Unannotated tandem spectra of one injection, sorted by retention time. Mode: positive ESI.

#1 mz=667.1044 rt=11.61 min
383.311:58 423.269:48 475.286:36 591.377:45 651.432:96 651.771:42 665.530:59 667.106:999

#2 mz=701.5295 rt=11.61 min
80.948:37 184.073:50 293.204:53 317.212:44 319.224:46 321.249:44 419.277:57 420.281:33 613.475:53 639.498:103 640.494:90 698.465:36 699.520:221 701.530:999

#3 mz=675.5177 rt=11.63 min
145.086:12 293.209:142 294.211:29 295.225:19 321.242:35 322.247:13 355.286:25 383.317:57 384.324:20 419.275:83 420.277:15 421.288:18 447.309:24 448.309:12 565.477:12 585.479:10 587.467:86 588.467:40 589.479:31 590.482:11 673.536:84 675.517:999

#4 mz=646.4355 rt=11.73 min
90.976:22 99.084:19 155.143:31 264.271:106 265.270:19 299.221:48 321.203:42 327.253:33 349.234:19 355.285:29 383.326:18 411.348:42 439.382:65 440.387:32 461.363:36 577.445:999 578.447:316 579.449:63 644.600:47

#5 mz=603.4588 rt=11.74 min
95.086:20 99.080:38 127.112:40 299.220:111 300.230:20 321.204:35 322.208:20 327.251:39 349.231:30 355.280:20 356.291:20 437.365:56 459.343:50 465.396:93 466.408:28 487.378:77 603.457:999

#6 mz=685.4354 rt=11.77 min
132.104:5 685.435:999

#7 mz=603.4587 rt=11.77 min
155.144:28 299.224:182 300.231:46 321.205:58 327.254:35 383.316:39 409.330:34 411.349:46 437.364:86 438.357:22 459.352:41 465.393:60 466.401:33 487.371:57 493.427:51 515.410:28 603.458:999

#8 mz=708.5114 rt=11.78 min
184.074:143 439.203:180 495.263:391 496.264:186 551.326:999 552.333:327 553.339:55 554.334:64 577.444:331 607.393:787 608.395:279 609.406:101 663.334:56 663.393:90 663.454:759 664.451:309 665.461:81 705.458:86 705.551:241 706.489:60 706.551:77 708.506:53

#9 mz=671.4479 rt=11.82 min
293.205:31 299.222:42 321.205:75 409.330:37 493.423:52 494.424:53 515.412:34 516.418:30 587.463:32 603.459:999 604.463:425 605.470:99 669.430:57

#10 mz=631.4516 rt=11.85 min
90.977:74 327.252:75 349.233:46 407.319:38 429.298:40 457.320:32 491.411:36 519.444:111 520.457:52 541.425:39 563.465:999 564.467:362 565.470:106 577.449:33 629.475:992

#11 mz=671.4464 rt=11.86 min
293.211:86 299.222:53 321.201:52 353.271:41 381.302:38 383.315:61 419.282:51 431.315:47 432.318:36 493.434:56 515.407:53 587.469:75 603.458:999 604.457:508 605.459:64 669.426:36

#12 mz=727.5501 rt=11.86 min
319.228:129 321.245:54 409.327:55 445.299:84 446.292:42 447.311:47 563.467:90 589.477:151 590.482:55 603.464:100 639.491:67 640.505:35 685.344:30 685.434:799 686.438:311 687.454:88 725.490:48 727.550:999

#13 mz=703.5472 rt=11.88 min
184.075:55 293.208:71 319.224:132 320.233:30 321.242:38 383.315:84 409.332:32 445.299:51 447.313:63 495.265:37 564.458:42 607.391:28 613.480:71 614.483:48 615.495:53 701.534:928 703.549:999

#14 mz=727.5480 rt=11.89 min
291.189:50 317.212:50 319.224:170 321.237:70 408.317:41 409.333:76 411.338:41 445.294:51 589.480:485 590.483:261 591.482:44 603.455:77 639.484:55 640.499:38 641.511:52 685.435:724 686.436:319 687.447:96 725.138:40 725.479:58 725.537:56 727.547:999

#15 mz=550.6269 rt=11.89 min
550.628:999

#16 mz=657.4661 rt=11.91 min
90.979:37 517.442:40 589.481:999 590.481:416 591.483:105 654.392:40 654.926:36 655.494:386

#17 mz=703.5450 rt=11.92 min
184.071:81 291.194:56 293.209:105 319.222:151 321.237:61 383.308:30 384.311:29 409.326:35 419.270:31 445.299:42 447.308:39 613.482:77 614.487:40 615.497:71 616.498:45 700.512:43 701.532:999 703.545:927

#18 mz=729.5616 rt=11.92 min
317.208:55 319.227:152 321.235:91 409.337:84 431.312:42 445.289:64 447.311:55 563.472:73 589.485:65 590.485:92 591.473:59 603.454:80 611.449:55 639.494:74 641.518:54 685.439:713 686.437:354 687.442:84 726.553:47 727.549:890 729.561:999

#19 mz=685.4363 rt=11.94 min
90.977:39 615.386:19 615.496:999 616.496:391 617.500:102 618.496:20 629.481:30 670.785:18 683.428:31 685.435:435

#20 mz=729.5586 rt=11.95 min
184.074:62 317.209:78 319.225:90 321.242:65 409.335:54 411.338:51 447.299:48 563.464:53 590.492:45 615.501:45 641.519:60 661.555:55 685.437:559 686.441:388 687.445:51 727.464:79 727.545:721 729.563:999

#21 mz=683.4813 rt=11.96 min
615.407:28 615.496:999 616.500:393 617.501:88 681.502:30

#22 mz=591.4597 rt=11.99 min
299.219:57 321.204:41 327.250:70 453.392:72 481.419:58 482.435:55 504.411:46 589.349:47 589.423:81 589.477:168 591.461:999

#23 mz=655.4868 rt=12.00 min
355.278:114 377.268:135 405.296:86 545.461:125 567.440:50 589.478:593 590.491:226 591.460:114 592.467:56 655.489:999

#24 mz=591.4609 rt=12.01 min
155.141:77 313.236:63 327.254:123 349.234:61 397.330:64 453.387:94 481.419:52 589.387:133 589.479:284 591.460:999

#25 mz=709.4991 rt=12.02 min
641.511:999 642.516:499 643.506:100 644.515:30 705.798:280 706.129:304 706.464:169 706.527:27 706.807:58 707.460:24

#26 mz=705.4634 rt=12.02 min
184.075:83 321.244:82 383.308:60 394.245:47 475.290:45 510.322:50 597.379:41 607.393:41 615.487:48 641.511:887 642.512:248 690.128:122 690.468:117 702.533:199 703.450:53 703.547:655 705.464:999

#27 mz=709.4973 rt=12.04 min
607.387:33 641.510:999 642.514:408 643.515:92 663.463:28 690.801:60 705.796:403 706.138:593 706.471:365 706.561:41 706.797:107 707.146:59 707.469:33

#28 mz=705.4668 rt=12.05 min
293.212:31 321.240:56 447.307:43 452.286:57 475.340:43 481.327:34 551.331:35 587.458:70 589.476:32 617.475:34 641.513:521 642.512:111 690.114:31 690.468:79 690.797:94 691.130:45 701.539:33 702.532:103 703.549:768 705.464:999

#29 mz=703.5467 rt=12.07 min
184.069:30 293.207:92 321.240:71 384.323:50 394.241:33 447.311:52 587.462:53 588.473:49 615.502:93 616.496:58 690.130:52 690.466:34 701.446:50 701.532:203 703.547:999

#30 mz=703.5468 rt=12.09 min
107.967:25 184.075:23 293.208:98 294.213:27 321.240:73 411.347:27 447.310:37 448.315:25 475.297:26 475.337:26 481.308:29 531.402:37 587.461:70 615.497:46 616.498:31 641.504:38 642.510:24 690.134:44 690.463:48 700.538:27 701.533:41 703.547:999

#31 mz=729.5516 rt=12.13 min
184.073:91 293.210:58 294.213:39 321.242:97 383.316:48 409.334:37 447.305:43 523.466:40 591.457:109 592.460:74 613.481:40 641.506:58 661.535:607 662.541:233 663.543:78 685.438:266 686.438:264 687.447:60 705.471:39 727.472:85 727.551:151 729.562:999

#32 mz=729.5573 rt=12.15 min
90.977:43 184.072:31 293.207:50 321.239:111 383.320:33 405.294:36 409.327:32 447.307:94 545.449:40 591.456:61 592.468:36 613.477:47 641.517:49 642.516:47 661.538:470 662.542:222 663.543:82 685.432:207 686.443:135 727.476:31 727.549:185 729.564:999

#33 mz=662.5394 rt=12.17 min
355.288:50 377.266:55 383.315:208 384.320:61 405.295:125 411.350:193 412.351:63 433.329:149 439.380:63 461.348:56 467.405:68 495.444:96 523.477:136 524.474:55 545.444:158 551.335:50 591.467:91 592.457:75 662.541:999

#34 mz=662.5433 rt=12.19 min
99.082:54 211.206:47 239.239:45 355.291:34 383.317:234 384.325:74 405.297:136 406.300:62 411.349:146 412.351:37 433.331:118 434.331:41 461.362:42 495.439:43 510.569:50 523.475:169 524.484:83 545.454:101 546.469:44 591.458:39 592.457:35 662.543:999

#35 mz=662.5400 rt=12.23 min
95.086:48 211.207:58 239.236:64 383.315:323 384.321:110 405.304:192 407.305:56 411.350:213 412.354:84 433.329:81 510.559:43 523.474:277 524.485:68 545.455:157 546.462:41 662.541:999

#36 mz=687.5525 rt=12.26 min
99.082:44 383.321:138 405.291:79 411.344:39 437.366:55 460.345:37 549.487:59 550.489:38 571.432:36 571.474:50 685.435:419 687.550:999

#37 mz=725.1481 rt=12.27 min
99.082:47 319.224:57 321.240:115 383.318:56 409.327:60 411.347:107 412.344:45 417.246:46 423.270:49 447.312:62 523.475:75 641.511:46 661.539:549 662.535:85 685.430:356 686.431:157 709.472:46 721.490:49 725.145:999

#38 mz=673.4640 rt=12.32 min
327.248:35 349.241:55 383.314:27 411.346:57 467.414:57 489.393:42 603.499:35 605.478:999 606.479:474 607.482:106

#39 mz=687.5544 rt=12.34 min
383.319:53 605.470:201 606.480:55 685.435:394 687.552:999

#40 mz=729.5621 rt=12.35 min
184.073:27 319.227:83 320.230:34 321.241:74 383.310:26 409.334:52 411.344:47 447.320:27 473.318:32 605.476:31 641.511:46 661.537:366 662.542:180 663.521:34 685.441:87 686.442:54 725.481:37 725.819:60 726.154:49 727.452:49 727.544:26 729.562:999

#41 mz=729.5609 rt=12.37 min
184.073:66 319.225:61 321.238:76 323.253:74 383.317:77 405.293:55 409.331:53 411.344:90 433.333:43 613.481:48 661.538:762 662.541:281 663.540:122 685.433:61 686.442:96 725.817:108 726.147:67 726.497:52 727.460:61 727.525:46 727.963:46 729.562:999

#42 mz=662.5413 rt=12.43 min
239.236:95 355.290:38 377.267:53 383.317:472 384.319:90 405.300:188 406.306:45 411.350:46 551.506:248 552.506:88 573.485:107 574.484:78 662.540:999

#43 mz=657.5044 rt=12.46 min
355.288:246 383.319:999 384.320:556 405.292:437 551.504:818 573.490:283 657.506:716

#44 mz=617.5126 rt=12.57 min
475.999:125 477.990:125 540.002:230 558.023:187 615.584:118 617.508:999

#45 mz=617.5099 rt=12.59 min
477.994:113 481.422:77 540.001:174 558.015:110 617.509:999

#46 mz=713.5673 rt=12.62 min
409.326:70 431.316:47 625.513:32 643.529:999 644.526:394 645.540:92 710.544:65 713.567:472

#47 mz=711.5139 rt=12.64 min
90.978:72 407.322:40 409.332:67 429.292:56 643.526:999 644.534:400 645.534:76 708.507:42 709.540:213

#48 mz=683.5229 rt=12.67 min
383.312:186 405.298:143 406.304:74 427.275:54 428.295:74 573.492:162 577.525:87 595.465:75 617.509:478 618.516:211 619.494:107 620.504:63 683.521:999

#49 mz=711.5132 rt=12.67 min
90.977:46 409.331:78 603.531:52 643.448:80 643.529:999 644.532:463 645.537:67 709.541:233

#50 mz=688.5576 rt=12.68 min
90.979:86 383.322:146 405.300:153 409.336:116 431.317:108 577.522:87 599.503:139 617.512:999 618.513:392 619.493:415 620.495:152 685.440:400 685.529:187 686.446:304 688.563:740

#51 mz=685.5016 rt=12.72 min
90.977:73 383.318:86 384.317:39 405.298:63 427.285:60 577.513:33 617.513:999 618.513:435 619.505:137 620.512:49 683.436:56 683.523:396

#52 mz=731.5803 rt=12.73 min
321.240:206 475.342:114 476.349:54 559.437:68 592.500:123 729.556:304 731.579:999

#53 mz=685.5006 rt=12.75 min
90.979:55 339.289:39 383.318:52 405.298:63 409.325:35 577.518:46 617.510:999 618.515:446 619.493:171 620.478:29 683.449:49 683.522:284

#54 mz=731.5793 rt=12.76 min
184.072:59 321.240:88 322.230:40 475.335:63 593.513:38 615.500:49 728.506:34 729.562:176 731.579:999

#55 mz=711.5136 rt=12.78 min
409.331:85 643.528:999 644.532:518 645.505:152 646.513:78 709.534:290

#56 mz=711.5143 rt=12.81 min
409.328:47 643.527:999 644.442:50 644.530:480 645.517:264 646.505:76 709.540:190

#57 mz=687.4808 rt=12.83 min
90.977:50 369.297:61 377.264:56 383.315:58 509.455:68 617.511:565 618.512:235 619.492:999 620.492:429 621.497:68 685.434:435

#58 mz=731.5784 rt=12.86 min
293.214:36 321.239:99 411.352:62 439.396:30 447.303:53 475.337:52 616.496:36 643.526:58 645.501:43 646.521:46 728.479:55 729.566:127 731.579:999

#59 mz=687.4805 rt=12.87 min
355.284:59 510.460:50 617.512:353 618.506:70 619.491:999 620.493:361 621.493:91 685.433:416

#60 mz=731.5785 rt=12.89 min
184.073:27 293.213:38 321.241:197 322.245:49 411.353:45 475.339:50 615.503:54 616.504:44 644.524:36 645.501:50 728.452:32 729.563:143 731.579:999

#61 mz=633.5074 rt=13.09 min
355.291:51 383.317:107 405.301:65 439.382:119 440.383:52 461.358:83 467.408:57 633.505:999

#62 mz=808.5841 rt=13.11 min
86.098:23 125.001:17 146.982:140 164.993:18 184.074:999 185.078:65 603.532:53 604.545:21 621.487:16 622.491:38 623.477:11 625.517:87 626.522:47 675.544:11 746.483:24 747.483:17 749.506:74 750.518:46 751.512:19 805.555:33 806.559:15 808.583:277

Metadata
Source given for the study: food metagenome
MS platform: maXis
Preparation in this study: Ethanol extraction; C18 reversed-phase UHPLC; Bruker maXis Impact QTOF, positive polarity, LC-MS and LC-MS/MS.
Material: food
Method: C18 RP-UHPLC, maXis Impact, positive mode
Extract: ethanol
Setting: New York food
Title: UrbanizationGradient Foods
